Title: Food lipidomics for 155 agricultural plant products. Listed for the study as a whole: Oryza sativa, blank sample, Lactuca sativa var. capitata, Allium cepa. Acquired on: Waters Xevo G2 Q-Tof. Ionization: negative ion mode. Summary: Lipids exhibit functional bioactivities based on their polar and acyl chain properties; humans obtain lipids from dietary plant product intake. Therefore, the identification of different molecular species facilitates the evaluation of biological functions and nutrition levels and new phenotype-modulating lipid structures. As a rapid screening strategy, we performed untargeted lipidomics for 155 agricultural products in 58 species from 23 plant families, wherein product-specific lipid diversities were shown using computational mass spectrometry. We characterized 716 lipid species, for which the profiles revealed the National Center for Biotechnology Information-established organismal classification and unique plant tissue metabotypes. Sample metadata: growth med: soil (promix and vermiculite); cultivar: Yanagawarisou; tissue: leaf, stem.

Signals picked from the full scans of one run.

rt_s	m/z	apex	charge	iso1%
668	952.503	1.6e2	-	-
669	134.035	3.0e2	-	-
669	322.715	1.9e2	-	-
669	158.973	2.7e2	-	-
669	106.042	2.3e2	-	-
670	320.719	2.5e2	-	-
670	142.882	2.8e2	-	-
670	951.514	2.2e2	-	-
670	697.488	4.3e2	-	-
671	123.056	3.2e2	-	-
671	127.049	1.9e2	-	-
671	938.558	1.6e2	-	-
671	670.460	2.6e2	-	-
671	697.468	3.2e2	-	-
671	318.716	1.6e2	-	-
671	760.494	1.6e2	-	-
672	952.518	1.8e2	-	-
672	763.454	1.7e2	-	-
672	694.446	3.2e2	-	-
672	734.463	2.5e2	-	-
673	124.052	1.7e2	-	-
673	197.806	2.9e2	-	-
673	691.428	2.8e2	-	-
673	670.445	2.2e2	-	-
674	144.883	5.5e2	-	-
674	485.281	2.0e2	-	-
674	219.847	1.7e2	-	-
674	107.023	1.6e2	-	-
674	697.483	5.8e2	-	-
674	142.884	2.9e2	-	-
675	320.714	2.8e2	-	-
675	195.809	1.5e2	-	-
675	937.527	5.4e2	-	-
675	124.051	2.7e2	-	-
675	199.802	2.4e2	-	-
676	142.880	2.4e2	-	-
676	106.040	2.2e2	-	-
676	698.488	1.7e2	-	-
676	697.466	3.6e2	-	-
677	144.877	3.0e2	-	-
677	127.052	2.0e2	-	-
677	673.486	1.8e2	-	-
677	758.467	3.2e2	-	-
677	729.413	1.6e2	-	-
678	123.054	2.8e2	-	-
678	106.043	2.4e2	-	-
678	146.967	2.3e2	-	-
678	697.484	2.2e2	-	-
679	694.450	2.6e2	-	-
679	669.454	5.1e2	-	-
680	182.836	3.3e2	-	-
680	187.943	1.8e2	-	-
680	937.528	2.4e2	-	-
680	759.445	1.9e2	-	-
680	100.933	5.0e2	-	-
680	769.431	2.4e2	-	-
680	142.883	4.6e2	-	-
681	697.483	5.2e2	-	-
681	672.472	4.9e2	-	-
681	123.056	2.2e2	-	-
681	146.962	2.2e2	-	-
682	150.064	2.9e2	-	-
682	219.844	2.2e2	-	-
683	157.930	1.8e2	-	-
683	182.842	1.6e2	-	-
683	694.452	3.7e2	-	-
683	100.935	2.7e2	-	-
683	106.041	2.3e2	-	-
684	485.283	2.1e2	-	-
684	951.517	2.9e2	-	-
685	691.433	2.2e2	-	-
685	780.444	2.8e2	-	-
685	938.532	2.7e2	-	-
686	144.885	2.6e2	-	-
686	137.034	2.1e2	-	-
686	150.065	1.9e2	-	-
686	226.898	1.5e2	-	-
687	195.810	2.5e2	-	-
687	320.713	2.2e2	-	-
687	755.409	3.1e2	-	-
687	187.940	2.7e2	-	-
688	100.932	4.6e2	-	-
688	696.467	4.7e2	-	-
688	139.007	2.0e2	-	-
688	197.805	2.5e2	-	-
689	322.713	3.7e2	-	-
689	938.545	2.5e2	-	-
689	106.039	1.7e2	-	-
689	756.441	2.6e2	-	-
689	199.806	1.7e2	-	-
690	694.456	2.4e2	-	-
690	952.501	2.0e2	-	-
690	673.476	4.3e2	1	27
690	669.450	5.7e2	-	-
690	322.717	2.4e2	-	-
690	697.474	5.0e2	-	-
691	696.478	2.7e2	-	-
691	158.975	2.8e2	-	-
691	136.051	1.5e2	-	-
691	937.552	1.7e2	-	-
691	123.053	3.2e2	-	-
692	939.544	2.0e2	-	-
692	144.878	2.8e2	-	-
692	113.001	2.2e2	-	-
692	100.932	4.4e2	-	-
692	670.449	2.1e2	-	-
692	938.528	2.0e2	-	-
693	696.466	5.7e2	-	-
693	142.881	2.9e2	-	-
693	672.471	5.2e2	-	-
693	182.838	2.4e2	-	-
694	697.490	4.0e2	-	-
694	951.504	2.7e2	-	-
694	134.035	1.8e2	-	-
694	138.015	4.4e2	-	-
694	757.444	1.6e2	-	-
694	158.971	1.9e2	-	-
695	669.443	4.8e2	-	-
695	100.930	2.0e2	-	-
695	130.039	1.8e2	-	-
695	691.429	2.8e2	-	-
695	144.882	3.6e2	-	-
695	758.452	2.6e2	-	-
695	324.717	2.5e2	-	-
695	110.034	1.8e2	-	-
695	195.809	1.7e2	-	-
695	693.442	5.6e2	-	-
695	158.976	3.2e2	-	-
696	694.458	4.2e2	-	-
696	672.468	6.1e2	-	-
696	485.283	1.9e2	-	-
696	134.031	1.6e2	-	-
696	138.030	2.3e2	-	-
697	669.449	6.6e2	-	-
697	136.051	3.2e2	-	-
697	134.037	1.8e2	-	-
698	753.423	2.9e2	-	-
698	148.051	2.7e2	-	-
698	320.720	2.3e2	-	-
698	146.964	1.6e2	-	-
698	219.845	1.8e2	-	-
698	100.934	4.5e2	-	-
698	324.707	2.8e2	-	-
698	197.812	2.7e2	-	-
698	199.803	2.5e2	-	-
699	146.967	3.1e2	-	-
699	125.033	1.5e2	-	-
699	146.876	1.5e2	-	-
700	187.940	2.5e2	-	-
700	322.715	3.2e2	-	-
700	136.053	2.2e2	-	-
701	670.457	3.0e2	-	-
701	107.023	2.0e2	-	-
701	124.049	2.4e2	-	-
701	106.039	1.8e2	-	-
701	951.513	1.5e2	-	-
701	694.446	4.6e2	-	-
701	320.716	3.6e2	-	-
701	134.040	2.4e2	-	-
702	127.056	2.7e2	-	-
702	780.454	2.0e2	-	-
702	691.436	1.6e2	-	-
702	937.528	3.4e2	-	-
702	106.037	2.4e2	-	-
702	197.807	2.0e2	-	-
703	158.976	3.4e2	-	-
703	142.880	2.6e2	-	-
703	669.449	6.0e2	-	-
703	756.454	2.4e2	-	-
703	322.720	2.3e2	-	-
703	112.997	1.5e2	-	-
703	485.283	1.5e2	-	-
704	734.452	1.8e2	-	-
704	106.042	2.5e2	-	-
704	758.473	2.4e2	1	35
704	197.809	2.9e2	-	-
704	670.450	2.3e2	-	-
704	158.971	1.8e2	-	-
704	139.006	1.6e2	-	-
704	187.943	3.1e2	-	-
704	148.049	2.9e2	-	-
705	127.049	2.2e2	-	-
705	144.883	4.3e2	-	-
705	322.716	3.0e2	-	-
705	320.710	2.7e2	-	-
705	142.879	2.4e2	-	-
705	732.441	1.8e2	-	-
706	758.463	1.6e2	-	-
706	146.964	1.9e2	-	-
706	100.935	3.8e2	-	-
706	699.485	2.6e2	-	-
706	670.441	2.5e2	-	-
707	110.043	3.7e2	-	-
707	144.880	3.4e2	-	-
707	157.932	2.2e2	-	-
707	952.505	2.0e2	-	-
707	125.035	2.1e2	-	-
708	669.444	5.6e2	-	-
708	938.545	2.3e2	-	-
708	134.036	2.0e2	-	-
709	672.460	4.3e2	-	-
709	485.294	2.3e2	-	-
709	123.060	2.0e2	-	-
709	780.433	1.6e2	-	-
709	673.475	3.0e2	-	-
709	670.453	3.0e2	-	-
709	937.535	4.1e2	-	-
709	158.977	3.3e2	-	-
709	142.887	2.1e2	-	-
710	106.040	2.8e2	-	-
710	322.715	2.7e2	-	-
710	187.945	1.7e2	-	-
710	120.056	1.6e2	-	-
710	951.527	3.3e2	-	-
710	125.033	2.2e2	-	-
711	691.441	1.6e2	-	-
711	485.278	2.5e2	-	-
711	672.465	6.5e2	-	-
711	758.463	1.5e2	-	-
712	769.433	4.1e2	-	-
712	144.879	3.9e2	-	-
712	139.005	2.5e2	-	-
712	734.462	1.7e2	-	-
712	938.531	1.8e2	-	-
712	669.445	5.5e2	1	38
713	691.451	1.8e2	-	-
713	937.518	1.7e2	-	-
713	735.464	1.7e2	-	-
713	123.057	1.6e2	-	-
714	734.470	2.0e2	-	-
714	756.445	2.0e2	-	-
714	142.882	2.4e2	-	-
714	322.718	2.2e2	-	-
714	100.929	2.7e2	-	-
714	698.474	2.4e2	-	-
714	110.040	1.9e2	-	-
714	691.433	1.5e2	-	-
715	144.882	4.0e2	-	-
715	124.049	3.7e2	-	-
715	174.954	1.9e2	-	-
715	815.418	1.6e2	-	-
715	111.017	1.7e2	-	-
716	696.456	3.3e2	-	-
716	937.536	3.0e2	-	-
716	195.810	2.0e2	-	-
716	694.441	4.4e2	-	-
716	146.968	2.5e2	-	-
716	158.971	1.7e2	-	-
716	758.465	2.3e2	-	-
717	729.421	1.5e2	-	-
717	142.880	2.7e2	-	-
717	320.714	2.2e2	-	-
717	195.816	2.2e2	-	-
717	759.466	2.6e2	-	-
717	672.452	3.9e2	-	-
717	756.437	2.6e2	-	-
718	673.472	3.0e2	-	-
718	937.530	2.4e2	-	-
718	100.934	4.3e2	-	-
718	121.045	1.9e2	-	-
719	669.451	4.2e2	1	59
720	221.842	1.6e2	-	-
720	672.469	6.4e2	-	-
720	136.051	2.7e2	-	-
720	670.446	2.0e2	-	-
720	324.713	2.6e2	-	-
720	195.811	2.4e2	-	-
721	144.879	4.8e2	-	-
721	199.806	3.3e2	-	-
721	158.977	2.4e2	-	-
721	142.877	3.2e2	-	-
721	182.838	1.8e2	-	-
722	694.458	3.4e2	-	-
722	739.452	1.6e2	-	-
722	197.805	3.8e2	-	-
722	754.419	2.0e2	-	-
723	697.475	4.3e2	-	-
723	322.718	2.6e2	-	-
723	699.497	2.2e2	-	-
723	734.459	2.4e2	-	-
723	187.940	1.8e2	-	-
724	142.884	1.9e2	-	-
724	670.452	3.7e2	-	-
724	320.720	3.5e2	-	-
724	146.965	3.0e2	-	-
724	158.973	3.0e2	-	-
724	144.876	2.3e2	-	-
724	815.403	1.7e2	-	-
725	937.542	2.7e2	-	-
725	124.052	1.6e2	-	-
725	109.037	6.2e2	-	-
725	197.809	3.3e2	-	-
725	729.422	2.2e2	-	-
725	696.476	4.5e2	-	-
725	138.025	2.3e2	-	-
725	691.433	2.1e2	-	-
726	696.466	5.3e2	-	-
726	320.714	2.6e2	-	-
726	199.802	2.0e2	-	-
726	123.055	1.8e2	-	-
726	673.475	3.6e2	-	-
726	322.713	2.6e2	-	-
726	318.718	1.6e2	-	-
727	756.446	2.1e2	-	-
727	670.465	2.0e2	-	-
727	134.036	3.1e2	-	-
727	485.290	1.8e2	-	-
728	123.049	4.3e2	-	-
728	100.930	2.0e2	-	-
728	734.469	1.8e2	-	-
728	937.516	1.7e2	-	-
728	669.456	4.6e2	-	-
728	157.932	1.9e2	-	-
728	672.470	5.4e2	-	-
728	697.480	4.4e2	-	-
729	753.437	2.3e2	1	54
729	320.721	4.0e2	-	-
729	130.040	1.5e2	-	-
730	123.056	1.8e2	-	-
730	124.051	2.1e2	-	-
730	729.414	1.6e2	-	-
730	195.810	2.8e2	-	-
730	952.517	1.6e2	-	-
731	320.714	3.4e2	-	-
731	739.473	2.9e2	-	-
731	197.806	2.6e2	-	-
731	100.935	3.5e2	-	-
731	144.878	3.0e2	-	-
731	106.037	2.7e2	-	-
731	670.466	2.2e2	-	-
731	136.052	1.5e2	-	-
731	669.449	5.4e2	-	-
732	286.749	2.3e2	-	-
732	761.452	2.1e2	-	-
732	231.931	2.0e2	-	-
732	139.007	1.6e2	-	-
732	100.931	2.9e2	-	-
732	142.880	2.3e2	-	-
733	195.813	2.9e2	-	-
733	123.053	2.5e2	-	-
733	699.501	1.6e2	-	-
733	952.517	1.5e2	1	79
734	158.976	2.8e2	-	-
734	142.883	2.8e2	-	-
734	322.712	3.4e2	-	-
734	182.836	2.8e2	-	-
734	670.451	1.7e2	-	-
735	758.467	2.3e2	-	-
735	100.935	4.5e2	-	-
735	144.885	2.6e2	-	-
735	110.036	1.8e2	-	-
735	106.038	6.4e2	-	-
735	144.881	4.4e2	-	-
735	485.279	2.6e2	-	-
736	756.433	1.7e2	-	-
736	669.446	4.8e2	-	-
736	137.034	2.4e2	-	-
736	756.450	1.9e2	-	-
736	734.469	2.6e2	-	-
736	937.537	2.1e2	-	-
736	142.886	2.2e2	-	-
736	150.069	1.7e2	-	-
737	136.052	1.9e2	-	-
737	938.535	3.2e2	-	-
737	100.932	3.2e2	-	-
737	485.293	2.3e2	-	-
737	195.809	1.6e2	-	-
738	286.758	2.2e2	-	-
738	146.968	3.1e2	-	-
738	951.504	2.4e2	-	-
738	123.057	2.1e2	-	-
739	696.474	4.2e2	-	-
739	127.054	3.0e2	-	-
739	187.942	1.9e2	-	-
740	157.930	2.4e2	-	-
740	142.882	2.5e2	-	-
740	182.838	2.1e2	-	-
740	122.033	1.5e2	-	-
740	169.878	1.5e2	-	-
740	320.715	3.8e2	-	-
740	938.525	2.5e2	-	-
741	669.452	6.5e2	-	-
741	195.811	3.9e2	-	-
741	100.936	2.6e2	-	-
741	699.491	2.0e2	-	-
741	106.040	1.8e2	-	-
741	734.447	1.9e2	-	-
741	137.009	1.9e2	-	-
742	694.458	2.9e2	-	-
742	751.405	2.4e2	-	-
744	144.881	4.0e2	-	-
744	322.724	3.7e2	-	-
744	127.049	2.5e2	-	-
744	134.034	5.0e2	-	-
744	320.716	3.5e2	-	-
744	937.528	2.6e2	-	-
744	100.931	2.7e2	-	-
744	691.430	1.6e2	-	-
744	112.998	1.5e2	-	-
744	669.439	3.6e2	-	-
